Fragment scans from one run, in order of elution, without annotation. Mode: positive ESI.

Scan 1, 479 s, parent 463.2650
mz,intensity
95.0399,7
98.0557,8
107.0640,8
109.0670,6
122.0714,6
126.0893,11
127.0995,5
282.1678,11
283.1214,7
288.1141,6
289.0841,6
297.1291,8
301.2080,100
302.2105,30
303.1964,6
320.1354,7
344.3133,5
352.1413,7
421.0687,7
445.2238,5
460.3021,6
461.1853,16

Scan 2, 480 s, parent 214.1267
mz,intensity
91.0479,24
94.0590,10
95.0444,100
97.0578,8
104.0467,12
105.0441,7
108.0748,9
110.0549,6
115.0543,60
116.0550,12
118.0378,15
125.0586,18
127.0592,6
128.0658,29
129.0670,27
130.0763,10
137.0523,6
141.0602,14
154.0676,9
155.0663,7
156.0820,13
170.0908,16

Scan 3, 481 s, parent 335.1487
mz,intensity
94.0650,4
105.0519,3
107.0483,35
108.0501,5
111.0634,3
115.0433,3
122.0672,6
133.0204,3
139.0336,3
145.0557,3
154.0574,7
160.0037,4
174.1133,4
276.1162,5
281.1491,5
306.1142,4
316.1110,5
317.1372,3
318.2016,5
320.1436,5
333.2112,5
335.1481,100

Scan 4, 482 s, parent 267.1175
mz,intensity
94.0554,8
100.0786,7
103.0526,11
105.0683,10
110.0658,8
112.0168,7
112.0657,8
113.0568,4
114.0358,5
114.9455,4
119.0762,4
122.0645,7
126.0857,7
131.0711,7
136.0707,6
147.0869,4
168.0735,6
181.0655,4
249.7596,3
251.1144,7
265.1422,9
267.1151,100

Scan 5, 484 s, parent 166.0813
mz,intensity
94.0703,17
95.0627,47
97.0722,72
97.9927,37
104.0470,99
105.0317,60
106.0648,69
107.0647,43
107.8712,28
108.0718,44
117.0564,19
120.0811,59
121.0747,42
122.0882,43
125.0355,26
126.0727,100
130.0689,44
131.0658,19
132.0625,53
147.0621,44
149.1138,14
150.0991,58

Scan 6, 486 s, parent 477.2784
mz,intensity
85.0274,2
97.0256,2
271.2010,6
272.1903,2
296.1514,2
298.1741,2
299.1255,3
309.1284,2
313.1400,3
315.2265,100
316.2288,16
318.1216,2
346.1725,6
348.1378,2
387.1444,3
397.1674,2
417.2249,2
433.2538,3
435.2384,2
467.4447,2
475.2315,7
477.2715,24

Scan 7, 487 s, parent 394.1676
mz,intensity
97.0238,60
101.0204,71
107.0499,30
124.0739,35
132.0972,72
169.0687,32
172.0934,29
217.0432,31
259.0990,58
265.0652,63
279.1224,34
280.1153,31
305.1253,48
312.0584,30
319.1397,30
332.1694,44
334.1517,35
342.1015,45
374.1495,29
376.1745,32
377.1171,55
392.2044,100

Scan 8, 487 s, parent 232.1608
mz,intensity
91.0513,14
93.0512,29
95.0719,36
96.0924,13
97.0495,13
98.1007,17
101.0532,16
103.0728,16
104.0446,25
107.0607,18
108.0589,15
110.0585,25
112.0731,100
114.0957,16
117.0747,13
121.0164,14
124.0651,14
131.0594,17
138.0496,16
141.1012,13
142.1081,17
146.0974,16

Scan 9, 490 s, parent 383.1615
mz,intensity
94.0581,24
97.0545,29
107.0533,30
109.0602,25
112.1239,27
113.0569,24
130.0627,43
266.0847,31
280.1547,41
294.1256,30
308.1114,35
309.1719,33
310.7313,25
330.1935,25
339.1668,61
340.0570,32
340.1625,28
350.1927,27
352.0942,27
365.1681,66
367.2002,49
381.1921,100

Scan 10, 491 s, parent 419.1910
mz,intensity
95.0417,30
97.0286,33
98.0634,43
107.0705,46
112.0816,34
120.0732,37
124.0752,53
156.0938,42
257.2017,33
286.1219,31
287.0417,85
303.1179,55
329.1481,35
330.1235,30
349.0253,30
376.1698,73
391.2029,33
399.1950,30
400.1602,43
401.1941,40
403.1983,57
417.2146,100

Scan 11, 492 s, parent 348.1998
mz,intensity
93.0497,4
106.0577,3
107.0541,5
119.0371,5
136.0586,16
148.0639,4
265.0652,5
272.0588,4
280.1070,9
282.1069,4
289.1550,4
292.0983,3
293.1193,3
302.1440,4
304.1754,75
305.1787,12
306.1732,4
313.1983,4
315.1283,6
331.1132,6
346.2076,6
348.1960,100

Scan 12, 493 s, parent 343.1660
mz,intensity
98.0521,2
107.0535,2
111.1091,2
138.0466,2
144.0591,2
161.1428,2
168.0754,3
169.0737,3
253.1176,3
271.1228,5
272.0671,2
282.1299,3
284.0971,3
288.1212,3
299.1596,2
309.1984,2
310.1204,3
325.1607,3
325.2970,2
327.1751,2
341.1794,14
343.1629,100

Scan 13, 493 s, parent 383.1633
mz,intensity
94.0665,3
95.0491,3
98.0524,3
111.0494,4
123.0752,3
254.1076,3
294.1592,3
296.1174,2
318.1442,2
322.1850,3
324.1254,4
338.1563,4
339.1632,9
340.1844,3
352.1281,3
363.1786,3
364.1801,7
365.1609,4
366.1417,2
367.2006,3
381.1698,7
383.1626,100

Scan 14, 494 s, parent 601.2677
mz,intensity
117.0747,20
119.0866,20
285.0928,29
310.1047,20
329.1779,19
337.2214,19
355.6682,19
357.1340,19
361.1691,26
392.1180,32
393.1328,27
413.2265,31
423.2596,28
446.2008,59
457.1462,20
539.2715,20
546.1696,20
583.2389,20
584.3035,23
585.2435,19
598.2505,47
599.2784,100

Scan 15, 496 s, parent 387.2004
mz,intensity
98.0541,10
101.0563,11
107.0542,7
109.0696,7
123.0763,9
134.0298,5
136.0691,6
271.1202,8
284.1310,8
300.1225,7
312.1285,16
313.1304,6
314.1393,6
320.1549,5
355.1530,7
367.1977,10
368.1530,11
369.1918,100
369.3506,5
370.1743,12
371.1961,11
385.1682,86

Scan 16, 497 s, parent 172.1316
mz,intensity
95.9962,31
112.0194,100
113.0258,20
114.0541,43
117.0695,34
130.0771,46

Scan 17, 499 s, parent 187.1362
mz,intensity
56.8920,8
91.0475,8
99.0226,29
102.0417,31
107.0708,29
112.0174,100
113.0386,48
114.0088,20
115.0656,74
116.0795,31
127.0588,31
144.0292,11
145.0464,25
153.0453,13

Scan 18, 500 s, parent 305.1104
mz,intensity
95.0620,20
97.0764,11
98.0551,12
103.0559,39
105.0641,14
107.0803,24
108.1091,13
111.0740,12
112.0792,11
115.0524,15
120.0594,17
125.0620,12
128.0612,11
129.0615,15
152.1534,13
257.1776,11
268.1446,11
269.1213,17
271.1317,17
273.1047,16
287.1821,19
303.1645,100

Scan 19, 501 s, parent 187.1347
mz,intensity
94.9890,14
97.0620,41
98.0624,12
99.0207,14
102.0492,9
106.0659,16
107.0838,11
109.0325,14
112.0158,100
113.0330,84
113.1362,3
114.9656,4
115.0705,61
118.0640,11
126.0350,15
127.0763,31
131.0743,13
140.0483,11
142.0538,8
144.0473,45
146.0419,9

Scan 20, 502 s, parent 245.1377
mz,intensity
91.0503,4
97.0378,6
98.0531,25
99.0614,2
102.0429,2
103.0506,66
104.0538,8
105.0663,4
106.0665,3
112.0276,7
115.0546,2
119.0682,2
120.0785,100
121.0832,10
125.0691,8
126.0681,2
131.0475,4
132.0518,2
137.0671,6
153.0669,3
154.0742,17
172.1174,2

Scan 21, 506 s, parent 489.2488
mz,intensity
91.0493,2
98.0571,11
99.0555,1
103.0509,11
105.0687,4
112.0244,5
120.0785,100
121.0815,9
125.0698,3
126.0718,3
130.0463,2
131.0476,7
137.0649,2
148.0760,4
153.0639,3
154.0744,45
155.0826,2
172.1146,4
245.1267,15
246.1277,6
487.2023,2
489.2415,4

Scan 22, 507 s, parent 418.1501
mz,intensity
98.0573,3
110.0643,3
130.0594,3
136.0595,4
270.0819,3
277.0732,2
280.1026,3
283.0963,2
288.0748,3
302.0996,100
303.0986,13
314.1099,4
328.1257,4
344.1527,3
372.1742,5
395.6974,3
398.2209,3
399.2407,3
401.1366,3
401.2363,2
416.2018,16
418.1487,43

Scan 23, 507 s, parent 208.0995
mz,intensity
94.0615,45
95.0813,32
98.0592,61
102.0397,39
103.0495,46
104.0473,39
107.0577,100
109.0717,72
114.0841,42
115.0524,41
119.0698,38
121.0723,79
122.0907,86
123.0874,43
124.0751,45
129.0497,51
131.0513,45
135.0857,47
136.0949,54
138.0117,39
140.0476,34
179.9194,32

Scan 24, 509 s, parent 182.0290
mz,intensity
90.9867,17
94.9930,93
95.9935,29
97.0624,30
97.9944,20
102.0356,46
105.0296,25
108.0446,20
109.0117,61
109.0672,19
115.0547,28
120.0389,62
121.9996,30
123.0958,22
128.0525,26
131.0330,26
134.0037,22
137.0089,26
141.0611,19
158.0853,23
164.0112,100
166.0190,27

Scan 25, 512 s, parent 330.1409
mz,intensity
105.0827,13
109.1230,9
111.0435,12
119.0383,9
121.0597,17
125.0674,47
132.0430,11
195.0966,9
267.0822,15
284.1136,26
286.1524,11
288.1314,56
293.1416,23
296.1613,15
299.1967,9
302.1204,15
311.1371,25
312.1092,100
313.1325,32
319.0833,12
328.1410,21
330.1443,56

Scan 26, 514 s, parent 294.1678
mz,intensity
94.0592,4
98.0547,10
100.0680,11
107.0496,100
108.0537,4
110.0633,6
114.0848,4
115.0525,11
117.0662,6
118.0632,6
120.0378,4
121.0591,4
124.0636,4
125.0817,5
130.0581,4
132.0679,3
146.0608,4
250.1424,12
251.1343,5
267.1790,4
276.1491,4
278.1105,6

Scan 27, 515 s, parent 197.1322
mz,intensity
93.0643,33
98.0471,34
107.0616,60
108.0436,100
108.9391,8
109.1048,16
109.9595,15
110.0540,50
111.0400,35
113.9699,11
121.0720,32
123.0083,29
126.0716,14
137.0656,59
142.0562,41
149.1083,26
157.0048,38
180.1727,7

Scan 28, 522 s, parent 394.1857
mz,intensity
111.0538,30
112.0508,2
130.0639,38
131.0663,3
284.1378,100
285.1422,22
286.1385,1
296.1331,5
312.1486,1
376.1536,1
392.1925,3
394.1841,4

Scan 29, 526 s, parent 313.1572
mz,intensity
95.0814,5
107.0537,4
108.0441,4
108.0903,4
109.0882,6
115.0595,7
117.0590,3
118.0669,4
119.0745,4
121.0812,3
137.0648,5
181.0859,5
241.0959,5
270.1738,4
274.1125,4
293.0917,3
293.1846,4
294.1437,5
295.1378,19
297.1391,11
311.1437,14
313.1540,100

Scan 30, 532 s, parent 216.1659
mz,intensity
85.0724,8
92.0512,9
93.0655,8
100.0801,10
101.0408,10
102.0828,38
103.0494,53
105.0676,28
109.1054,10
110.0700,8
114.1265,9
117.0569,14
118.0600,77
121.0674,11
128.0460,9
129.0624,15
130.0615,100
131.0726,11
133.0548,11
133.0996,12
140.0475,12
151.0660,10

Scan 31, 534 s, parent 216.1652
mz,intensity
85.0591,7
91.0446,8
92.0521,8
100.0345,20
101.0807,8
102.0871,100
103.0556,35
105.0372,7
106.0779,9
110.0547,10
111.0030,9
112.0736,6
114.0952,12
116.0598,10
118.0594,16
130.0645,21
138.0890,8
145.0662,7
153.0732,7
157.0948,9
162.0836,8
171.0906,7

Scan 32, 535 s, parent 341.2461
mz,intensity
97.0644,15
98.0588,12
101.0521,9
103.0689,7
107.0534,9
111.0911,32
123.0870,12
137.0996,26
153.1313,7
269.1860,100
270.0815,9
270.1953,18
272.0449,7
282.0870,13
293.1313,12
296.1651,10
311.1364,22
312.1425,8
322.2438,7
324.1300,7
325.1442,13
339.1710,17

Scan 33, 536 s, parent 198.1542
mz,intensity
91.0648,57
93.0454,36
94.0585,36
98.0434,16
107.0818,38
108.0247,41
109.0922,38
110.0553,38
113.0279,50
114.9681,30
115.0498,100
121.0658,25
122.0167,38
123.0845,39
124.9564,20
126.0460,37
127.0552,33
128.0564,47
128.9281,19
140.0440,38
143.0578,9
152.0963,39

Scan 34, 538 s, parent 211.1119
mz,intensity
89.0373,17
93.0635,14
97.9980,16
98.0541,36
107.0588,19
108.0611,16
109.0792,21
113.0767,19
114.0435,35
114.0911,29
115.0567,99
121.0934,16
122.0783,18
129.0481,35
130.0593,26
138.1202,25
140.0778,17
147.0801,15
154.0705,100
180.0774,18
181.0737,31
182.0865,31

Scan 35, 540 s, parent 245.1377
mz,intensity
91.0495,4
93.0647,2
97.0393,4
98.0552,39
99.0601,4
102.0459,2
103.0518,65
104.0563,6
105.0666,5
106.0696,2
112.0261,5
118.0616,1
120.0787,100
121.0820,8
125.0673,4
126.0649,2
131.0462,2
137.0703,4
153.0675,5
154.0757,10
155.0746,2

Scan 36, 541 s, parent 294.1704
mz,intensity
91.0495,1
96.0740,2
100.0729,11
107.0482,100
108.0526,10
109.0611,1
110.0587,5
112.0746,7
114.0898,4
115.0575,1
117.0658,2
124.0750,1
125.0835,2
126.0893,5
144.0994,7
145.0681,1
163.0768,3
250.1442,11
251.1437,3

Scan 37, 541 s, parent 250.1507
mz,intensity
75.0765,5
95.0048,4
101.0657,4
102.0424,5
107.0480,100
108.0502,11
109.0532,4
110.0464,5
112.0722,3
115.0511,7
118.0917,4
125.0831,11
130.0521,6
131.0422,4
132.0517,4
135.0872,4
139.0695,5
140.0594,4
145.0521,4
161.1003,4
183.0939,4
250.1527,4

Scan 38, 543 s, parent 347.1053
mz,intensity
105.0635,2
109.0407,1
111.0657,2
121.0670,1
131.0877,1
139.0806,1
218.8864,1
267.1260,1
268.1232,1
273.0956,1
280.1186,1
288.1036,1
289.1104,1
311.1609,1
317.0508,2
323.1106,2
329.1004,3
330.1559,1
331.1006,1
345.1988,1
345.3676,1
347.1054,100

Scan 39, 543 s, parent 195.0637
mz,intensity
97.0777,22
106.0691,78
107.0004,100
107.0596,46
107.9995,57
108.0626,39
109.0868,45
115.0599,75
118.0328,47
121.0776,48
128.0613,45
136.0666,35
153.1030,60

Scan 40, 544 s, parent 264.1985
mz,intensity
91.0490,4
99.0858,3
102.0487,4
103.0542,8
103.9690,5
106.0655,43
107.0697,100
108.0454,4
119.0701,12
120.0752,20
121.0879,8
129.0502,5
130.0676,4
135.1054,17
136.1174,4
140.0478,6
148.1077,3
149.1011,5
160.1099,4
179.0706,4
246.1720,4
262.0992,5

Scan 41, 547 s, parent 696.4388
mz,intensity
96.0658,4
133.0808,5
265.1485,7
309.1857,6
319.1461,5
347.1004,7
353.1932,5
364.1856,5
374.2031,5
382.1683,5
394.1559,5
398.1492,4
399.1366,4
405.1562,4
421.1221,4
516.2392,4
520.2739,4
679.4072,60
680.4055,35
681.4216,5
694.3169,6
696.4337,100

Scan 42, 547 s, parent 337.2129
mz,intensity
95.0416,81
97.0830,82
105.0626,68
106.0668,59
108.0621,48
110.0577,40
120.0731,46
121.0727,46
145.0276,56
147.0737,41
158.0581,54
265.1077,45
266.1796,40
271.1376,51
273.0999,41
279.0403,44
294.1622,42
295.1283,89
301.1761,41
310.1320,59
319.1742,52
335.1678,100

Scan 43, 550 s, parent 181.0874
mz,intensity
89.0375,100
90.9787,14
93.0653,40
94.0644,42
94.9858,27
95.0414,57
96.0640,34
99.0384,35
103.0644,40
107.0915,48
108.0474,31
109.0478,63
109.9922,57
115.0477,49
117.0727,57
121.0618,34
133.0698,40
135.0871,53
147.0373,35

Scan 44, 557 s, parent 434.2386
mz,intensity
119.0744,2
136.0582,10
276.0893,2
284.1403,2
323.1507,2
325.1574,2
326.1461,2
332.1140,2
343.1852,2
363.1906,2
373.1873,2
383.1368,2
390.1726,2
398.2143,3
401.1490,2
414.2155,2
415.1284,2
416.2194,7
417.2410,5
418.1771,2
432.1885,2
434.2348,100

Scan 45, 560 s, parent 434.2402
mz,intensity
105.0728,3
107.0688,3
136.0553,7
148.0716,3
266.1698,3
274.1833,6
284.1327,3
285.1495,3
287.1603,3
294.1558,5
302.1530,5
317.1448,3
344.1282,3
350.1357,4
358.2655,3
399.1618,4
415.1941,3
416.2195,8
417.2217,6
418.2000,3
432.2039,6
434.2348,100

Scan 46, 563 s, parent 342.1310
mz,intensity
98.0541,29
105.0692,11
107.0460,11
108.0796,9
109.0791,6
111.0890,14
113.0245,5
120.0950,5
121.0817,5
124.0823,12
137.1018,18
269.0758,6
269.1855,100
270.1873,22
280.1762,9
282.0765,12
284.0955,7
299.1776,6
324.1608,7
325.2085,7
326.1025,7
340.1773,7

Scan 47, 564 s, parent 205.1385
mz,intensity
72.0687,15
80.9943,15
92.0526,13
94.0213,12
95.0680,15
104.0640,16
105.0454,47
106.0556,100
107.0486,27
108.0266,27
109.0864,16
110.0581,25
115.0552,19
116.0491,26
117.0597,13
119.0695,11
120.0620,12
123.0820,14
132.0621,36
133.0992,14
146.0665,5
170.8178,7

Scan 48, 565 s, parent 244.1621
mz,intensity
91.0503,41
98.0534,64
99.0232,36
104.0357,33
108.0774,62
109.0500,51
109.0991,38
112.0808,46
114.0816,37
115.0454,39
117.0285,39
120.0816,100
125.0622,52
133.0348,41
134.0506,32
135.1141,33
138.1212,32
143.0793,52
158.1150,40
200.1325,39
202.1392,38
225.1389,41

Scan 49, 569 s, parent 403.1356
mz,intensity
95.0420,56
105.0616,60
110.0901,34
111.0423,35
114.0732,35
156.0779,32
257.0761,32
261.0903,34
272.1276,48
288.1082,77
314.1639,38
316.6611,38
328.1557,49
330.1192,52
332.0775,99
337.1051,40
370.1995,35
383.2335,82
384.1131,35
386.2063,61
388.1718,100
401.2315,83

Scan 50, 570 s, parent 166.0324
mz,intensity
55.0121,9
91.0534,12
95.0540,26
95.9985,27
97.0067,37
97.0715,14
98.0756,11
99.0049,22
103.0521,22
104.0421,22
105.0640,23
106.0724,18
109.9152,6
115.0440,9
123.0335,20
124.0654,38
124.9966,100
125.0677,71
125.9976,17
126.0798,27
147.0679,14
166.0292,55

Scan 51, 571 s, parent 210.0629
mz,intensity
94.0569,32
95.0383,27
96.0639,34
97.0080,28
98.0610,51
102.0299,26
103.0554,36
104.0428,100
105.0684,60
106.0626,83
107.0492,35
108.0561,30
109.0791,27
114.0701,24
115.0509,77
120.0661,47
121.0774,68
122.0852,26
123.0533,25
125.0534,25
132.0934,29
168.0687,31

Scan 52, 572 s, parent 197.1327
mz,intensity
95.0511,6
96.9382,9
98.0504,27
99.0531,16
105.0659,9
107.1020,22
108.0385,100
115.0608,14
121.0540,7
126.0464,8
126.9080,4
137.1009,16
142.0611,14
148.0114,10
158.0194,7
166.0416,23
183.1127,24
195.0963,19

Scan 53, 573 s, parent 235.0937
mz,intensity
91.0538,12
102.0409,15
103.0433,29
104.0396,17
105.0508,13
107.0595,15
113.0379,11
115.0500,89
116.0492,14
117.0556,15
121.0649,13
130.0578,10
134.0731,15
139.0522,14
140.0463,19
141.0913,9
154.0704,13
155.0976,11
168.0715,11
205.0746,100
206.0862,33
207.0919,33

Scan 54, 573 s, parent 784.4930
mz,intensity
139.1095,9
212.9269,7
294.1272,7
319.1223,9
320.1233,9
355.1555,8
364.0831,15
370.1710,10
387.1527,11
393.1182,8
412.1780,9
434.2292,8
439.2122,11
473.2051,8
477.2293,9
483.2014,9
507.2072,8
623.2415,9
767.4564,33
767.7305,14
769.5181,10
784.4814,100

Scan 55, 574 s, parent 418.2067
mz,intensity
91.0525,7
95.0415,6
105.0643,7
136.0649,7
148.0629,8
268.0931,5
270.0730,4
287.0364,5
287.1182,6
303.1023,5
310.1400,7
318.2002,6
350.1493,15
351.1322,6
352.1073,9
362.1512,6
365.2104,5
374.2072,16
375.2231,6
401.2238,7
416.1806,12
418.2042,100

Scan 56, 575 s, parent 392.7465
mz,intensity
101.0581,18
119.0808,42
137.0688,17
150.0971,18
255.0992,18
261.1349,21
262.1420,17
263.0828,24
275.1263,18
282.0241,18
286.1093,17
296.0927,17
302.1583,30
303.1192,27
322.1423,26
332.1153,19
350.1365,17
374.1530,29
374.2278,26
376.1921,35
377.1722,37
391.1945,100

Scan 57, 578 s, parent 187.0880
mz,intensity
90.0249,6
90.0638,8
91.0486,25
95.0783,24
97.0261,28
99.0369,100
102.0286,19
103.0487,77
109.0551,26
115.0532,31
116.0365,13
117.0599,32
118.0596,61
126.1400,24
128.0525,21
130.0591,23
171.0917,26

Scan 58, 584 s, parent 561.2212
mz,intensity
95.0473,19
105.0646,13
111.0815,15
112.0933,16
130.0378,18
263.0968,29
280.1340,14
281.1035,17
284.1268,24
289.1314,13
294.1694,14
318.1719,15
342.0739,18
357.0850,43
368.1909,13
375.0889,100
397.2346,16
398.1133,38
504.2256,13
540.3052,11
558.3732,25
559.2961,20

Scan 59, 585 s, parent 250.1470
mz,intensity
94.0552,12
96.0636,3
106.0058,4
107.0463,100
108.0920,11
109.0294,2
111.0626,10
111.8992,6
112.0326,9
115.0844,7
117.0470,9
123.0487,10
128.0479,17
129.0600,8
141.0661,8
144.0869,10
149.1060,8
159.1199,14
163.1205,8

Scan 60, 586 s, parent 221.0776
mz,intensity
91.0479,21
93.0525,16
100.0669,18
103.0463,31
105.0357,27
107.0782,27
108.0477,30
109.0605,22
109.1334,20
113.0332,58
115.0468,100
116.0527,35
117.0518,21
120.0783,24
121.0607,22
136.0968,17
139.0475,29
140.0620,31
144.0606,16
145.0991,20
166.0610,16
168.0911,20

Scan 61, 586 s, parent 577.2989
mz,intensity
98.0909,14
107.0485,24
109.0527,9
114.0887,6
122.0666,5
266.1714,7
294.1657,45
296.1705,4
315.2264,87
316.2230,17
338.0839,4
358.2102,5
373.0623,5
413.2153,4
418.2195,5
446.1981,10
447.1793,4
463.0878,5
558.2316,5
574.2106,6
575.3279,8
577.2935,100

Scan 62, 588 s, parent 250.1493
mz,intensity
92.0536,5
100.0734,11
101.0804,6
102.0400,4
103.0573,7
107.0476,100
108.0493,5
113.0318,11
114.0801,5
115.0562,8
118.1039,4
121.0547,4
125.0779,6
126.0317,4
126.0831,5
127.0914,5
128.0427,6
129.0488,4
130.0617,4
132.0420,4
145.0530,4
148.1059,5

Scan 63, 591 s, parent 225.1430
mz,intensity
92.0640,10
95.0494,11
97.0670,17
102.0408,21
103.0486,24
104.0546,11
110.0583,10
114.0450,22
115.0549,100
116.0525,10
119.0419,11
128.0658,20
130.0583,37
131.0613,11
140.0373,12
142.0567,15
154.0683,34
155.0659,37
161.0505,10
181.0746,24
182.0807,70
225.1408,33

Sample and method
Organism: Bacillus velezensis
MS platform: micrOTOF-Q II
Preparation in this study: Cultures in A1 liquid medium extracted with ethyl acetate; reverse phase C18 LC-MS on micrOTOF-Q II, electrospray positive mode.
Method: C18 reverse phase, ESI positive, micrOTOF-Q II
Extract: ethyl acetate
Medium: A1 liquid medium
Insecticidal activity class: C
Material: bacterial culture extract
Study: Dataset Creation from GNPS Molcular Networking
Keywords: Marine, Bacteria
Repository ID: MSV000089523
